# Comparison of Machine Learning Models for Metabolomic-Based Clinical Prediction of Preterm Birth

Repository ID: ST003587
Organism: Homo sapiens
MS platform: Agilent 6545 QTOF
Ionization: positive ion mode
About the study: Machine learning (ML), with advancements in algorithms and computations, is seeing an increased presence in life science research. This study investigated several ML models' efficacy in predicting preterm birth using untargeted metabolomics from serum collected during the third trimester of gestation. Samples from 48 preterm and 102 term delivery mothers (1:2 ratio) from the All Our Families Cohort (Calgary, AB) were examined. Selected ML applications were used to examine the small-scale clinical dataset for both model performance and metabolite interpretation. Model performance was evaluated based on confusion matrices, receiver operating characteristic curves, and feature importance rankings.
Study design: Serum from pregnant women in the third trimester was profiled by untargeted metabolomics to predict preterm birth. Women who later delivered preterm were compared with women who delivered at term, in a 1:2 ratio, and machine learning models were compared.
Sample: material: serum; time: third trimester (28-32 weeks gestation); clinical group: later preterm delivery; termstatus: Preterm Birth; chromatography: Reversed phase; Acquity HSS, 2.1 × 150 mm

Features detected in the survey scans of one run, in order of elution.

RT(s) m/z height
424 186.956 7.5e2
424 96.960 6.5e2
425 535.344 2.0e3
425 313.197 1.3e3
425 292.190 9.1e2
425 223.130 6.2e2
425 579.370 3.0e3
425 291.120 2.9e3
426 491.316 1.3e3
426 191.164 7.7e2
426 253.104 2.9e3
427 623.396 3.5e3
427 285.130 2.0e3
427 219.099 6.4e2
427 367.219 2.3e3
427 285.203 1.1e3
428 253.177 2.0e3
428 153.127 9.5e2
428 667.422 3.5e3
428 276.198 6.9e2
428 400.254 6.4e2
428 585.269 1.3e3
428 171.138 8.5e2
429 367.720 8.7e2
429 279.120 7.9e2
429 341.193 4.1e3
429 389.232 3.8e3
429 490.297 1.6e3
429 423.198 1.6e3
429 712.451 8.5e2
429 535.286 6.5e2
430 755.474 1.4e3
430 422.267 7.3e2
430 711.448 2.4e3
430 145.065 1.5e3
430 433.759 1.3e3
430 142.042 8.9e2
430 117.070 8.7e2
430 163.075 3.7e3
430 411.245 3.7e3
431 799.500 9.2e2
431 239.163 1.1e3
431 398.108 6.7e2
431 313.132 3.8e3
431 376.127 7.6e2
431 203.094 6.5e2
432 157.070 4.7e3
432 593.326 3.6e3
432 455.271 3.2e3
432 294.159 2.0e3
432 263.161 2.0e3
432 227.059 2.0e3
432 359.137 1.6e3
432 382.144 1.6e3
432 587.308 1.2e3
432 320.183 9.8e2
432 328.096 8.0e2
432 444.280 6.6e2
432 433.259 4.0e3
432 158.154 2.7e3
432 171.101 8.7e2
432 125.096 7.3e2
432 243.136 6.5e2
432 373.218 1.6e3
433 477.285 2.9e3
433 301.198 1.6e3
433 648.334 1.2e3
433 251.125 2.6e3
433 626.352 2.3e3
433 455.773 1.4e3
433 499.297 2.3e3
433 285.166 1.2e3
433 332.653 8.1e2
434 300.198 1.9e3
434 477.786 1.3e3
434 321.166 9.4e2
434 252.634 9.0e2
434 311.145 6.9e2
434 223.096 1.2e3
434 488.299 2.2e3
434 466.314 1.9e3
434 181.086 1.4e3
435 499.799 1.0e3
435 266.647 6.9e2
435 353.193 8.0e2
435 521.311 1.8e3
435 217.119 1.4e3
435 543.323 1.2e3
435 330.262 8.4e2
435 263.122 2.7e3
435 266.145 2.0e3
435 109.101 9.5e2
436 131.002 3.6e3
436 309.166 2.0e3
436 291.156 1.8e3
436 339.177 1.5e3
436 188.000 1.0e3
436 57.069 9.8e2
436 241.140 3.9e3
436 219.159 3.7e3
436 347.208 2.9e3
436 320.100 2.9e3
436 127.112 2.6e3
436 327.140 1.6e3
436 167.143 1.5e3
436 170.083 1.4e3
436 313.096 1.3e3
436 175.080 9.3e2
436 230.144 6.7e2
436 345.223 2.6e3
436 172.028 1.8e3
436 150.072 1.3e3
436 521.262 9.8e2
437 587.349 6.9e2
437 209.114 2.1e3
437 565.344 9.2e2
437 208.170 6.3e2
437 265.177 3.7e3
437 462.261 8.5e2
438 445.276 1.6e3
438 267.156 9.9e2
438 389.249 4.8e3
438 219.174 1.2e3
439 440.248 8.6e2
439 418.234 8.6e2
439 247.130 6.8e2
440 477.301 2.2e3
440 255.156 1.8e3
440 185.154 1.2e3
440 123.116 7.6e2
440 484.274 6.9e2
441 132.567 7.2e2
441 351.177 2.0e3
441 434.279 7.1e2
441 506.287 6.3e2
441 163.075 2.9e3
441 159.554 1.2e3
441 142.976 1.1e3
441 499.229 6.8e2
441 156.578 6.8e2
441 279.192 6.5e2
442 239.127 2.6e3
442 390.252 1.0e3
442 147.031 8.0e2
442 337.197 7.8e2
442 277.139 2.3e3
442 323.079 1.1e3
442 105.033 1.1e3
442 249.109 2.6e3
442 169.053 2.2e3
442 216.097 1.8e3
442 243.055 1.7e3
442 271.049 1.6e3
442 215.059 1.0e3
442 288.920 8.8e2
442 355.210 8.2e2
442 305.027 8.1e2
442 275.124 7.8e2
442 175.070 7.6e2
442 231.097 7.4e2
442 299.151 7.0e2
442 191.105 6.7e2
442 153.554 6.6e2
443 125.986 3.6e3
443 355.143 3.0e3
443 210.080 2.5e3
443 84.959 1.6e3
443 101.950 1.5e3
443 90.976 1.3e3
443 69.994 1.1e3
443 226.052 9.2e2
443 220.934 9.1e2
443 340.178 8.3e2
443 177.007 7.9e2
443 259.129 7.2e2
443 256.085 6.7e2
444 205.143 1.4e3
444 296.255 8.3e2
444 87.044 8.2e2
444 158.154 2.2e3
444 402.168 1.2e3
444 387.204 9.8e2
445 172.028 2.8e3
445 367.171 1.0e3
445 309.128 3.6e3
445 563.245 2.4e3
445 237.109 1.1e3
445 231.125 9.5e2
445 605.354 9.4e2
445 307.099 9.0e2
445 112.991 8.3e2
445 399.185 7.4e2
445 263.123 2.7e3
446 247.619 1.1e3
446 299.146 7.5e2
446 461.267 3.6e3
446 371.098 2.6e3
446 248.117 1.8e3
446 109.101 1.4e3
446 325.092 1.2e3
446 257.106 1.2e3
446 365.124 1.1e3
446 369.188 1.0e3
446 373.663 8.6e2
446 231.143 6.8e2
446 456.074 6.2e2
446 127.112 5.0e3
446 459.291 4.5e3
446 275.116 3.9e3
446 246.119 3.9e3
446 339.218 3.6e3
446 107.966 2.9e3
446 349.204 2.9e3
446 240.129 2.4e3
446 481.274 2.4e3
446 355.194 1.6e3
446 405.078 1.5e3
446 475.256 1.3e3
446 512.203 1.3e3
446 183.069 1.3e3
446 319.082 1.0e3
446 482.738 9.7e2
446 357.192 9.2e2
446 243.941 9.1e2
446 230.247 8.9e2
446 223.048 8.2e2
446 321.084 7.6e2
446 145.122 6.9e2
446 623.230 6.6e2
446 488.225 6.6e2
447 247.121 3.1e3
447 230.144 2.5e3
447 188.000 1.9e3
447 190.000 1.7e3
447 356.195 1.3e3
447 456.283 9.3e2
447 511.234 7.8e2
447 351.177 7.8e2
447 606.238 7.0e2
447 388.087 2.3e3
447 349.155 1.4e3
447 366.181 1.1e3
447 364.117 8.4e2
447 57.069 2.2e3
448 150.072 3.3e3
448 175.080 1.5e3
448 276.156 8.6e2
448 245.115 1.7e3
448 313.096 7.7e2
448 170.083 2.1e3
448 279.156 1.7e3
448 318.075 1.4e3
448 289.139 7.9e2
448 325.163 7.4e2
449 313.197 2.7e3
449 369.223 6.9e2
449 290.268 1.2e3
449 281.135 1.9e3
449 385.182 7.5e2
450 293.135 4.2e3
450 359.203 1.1e3
450 259.130 1.1e3
450 315.177 1.0e3
450 307.150 9.6e2
450 282.113 8.0e2
450 129.057 6.7e2
450 223.168 6.3e2
451 293.171 2.5e3
451 249.146 1.9e3
451 311.145 1.1e3
451 243.158 1.0e3
451 294.138 6.2e2
451 295.187 2.5e3
451 277.140 1.8e3
451 217.119 1.8e3
451 261.145 1.3e3
452 247.130 2.0e3
452 205.119 9.0e2
452 211.130 3.3e3
452 403.229 1.1e3
453 337.161 1.3e3
453 462.279 3.8e3
453 550.331 1.9e3
453 374.226 1.3e3
453 184.169 6.6e2
454 396.240 2.5e3
454 295.151 2.0e3
454 367.210 7.0e2
454 440.266 4.0e3
454 484.292 3.3e3
454 528.318 2.4e3
454 462.780 1.9e3
454 550.833 1.1e3
454 451.288 8.2e2
454 473.301 7.0e2
455 681.438 1.6e3
455 572.344 1.3e3
455 769.490 1.1e3
455 813.516 7.7e2
455 616.370 7.1e2
455 418.253 3.4e3
455 259.093 1.9e3
455 594.357 1.1e3
455 506.305 3.0e3
455 637.411 1.5e3
455 68.993 1.3e3
455 429.275 7.4e2
456 725.464 1.4e3
456 158.154 4.5e3
456 594.858 7.0e2
457 148.562 6.6e2
457 239.125 2.1e3
457 61.007 1.1e3
458 239.161 7.7e2
458 593.385 9.7e2
459 491.281 8.4e2
459 89.507 2.1e3
460 221.114 8.7e2
460 469.268 8.4e2
460 535.307 8.2e2
460 549.357 8.2e2
460 249.109 6.5e2
460 225.128 9.3e2
461 132.004 1.6e3
461 447.255 9.2e2
462 315.215 1.2e3
462 219.135 1.1e3
462 548.339 1.7e3
462 425.242 7.7e2
462 513.294 6.6e2
462 181.122 1.2e3
463 206.117 3.2e3
463 203.104 2.1e3
463 285.257 4.6e3
463 268.187 1.5e3
463 343.294 8.7e2
463 541.273 7.2e2
463 288.645 7.1e2
463 163.039 1.7e3
463 519.293 1.2e3
464 297.130 6.3e2
464 228.196 3.0e3
464 289.200 1.2e3
465 271.189 1.5e3
465 162.127 7.9e2
465 213.128 8.3e2
465 180.101 8.0e2
465 184.591 6.5e2
466 223.167 6.7e2
466 329.194 6.5e2
469 172.169 1.5e3
469 281.172 1.3e3
469 333.165 7.5e2
470 209.114 8.6e2
470 405.187 2.0e3
470 242.284 8.7e2
471 359.181 6.8e2
471 180.136 3.3e3
471 255.191 8.2e2
471 119.067 6.7e2
471 253.177 4.5e3
471 224.604 1.8e3
471 667.418 7.9e2
471 204.091 7.3e2
471 215.598 7.2e2
472 230.248 1.8e3
472 623.389 1.4e3
472 195.085 6.9e2
472 453.178 6.4e2
472 336.180 6.2e2
472 251.125 2.0e3
472 483.255 1.4e3
472 259.169 9.3e2
472 214.253 7.1e2
472 247.166 9.4e2
472 200.164 6.3e2
473 431.260 1.6e3
473 601.365 1.3e3
473 109.101 9.2e2
473 411.197 8.5e2
474 337.161 3.3e3
474 645.391 7.3e2
474 491.313 4.9e3
474 535.338 3.8e3
474 359.239 1.8e3
474 557.840 1.3e3
474 228.268 6.9e2
475 513.313 2.9e3
475 579.363 2.6e3
475 535.827 1.6e3
475 579.853 1.2e3
475 207.136 1.2e3
475 557.339 2.3e3
475 503.318 1.8e3
475 583.253 1.3e3
475 295.151 9.3e2
475 322.200 7.5e2
476 502.322 6.6e2
476 413.136 2.3e3
476 491.802 1.4e3
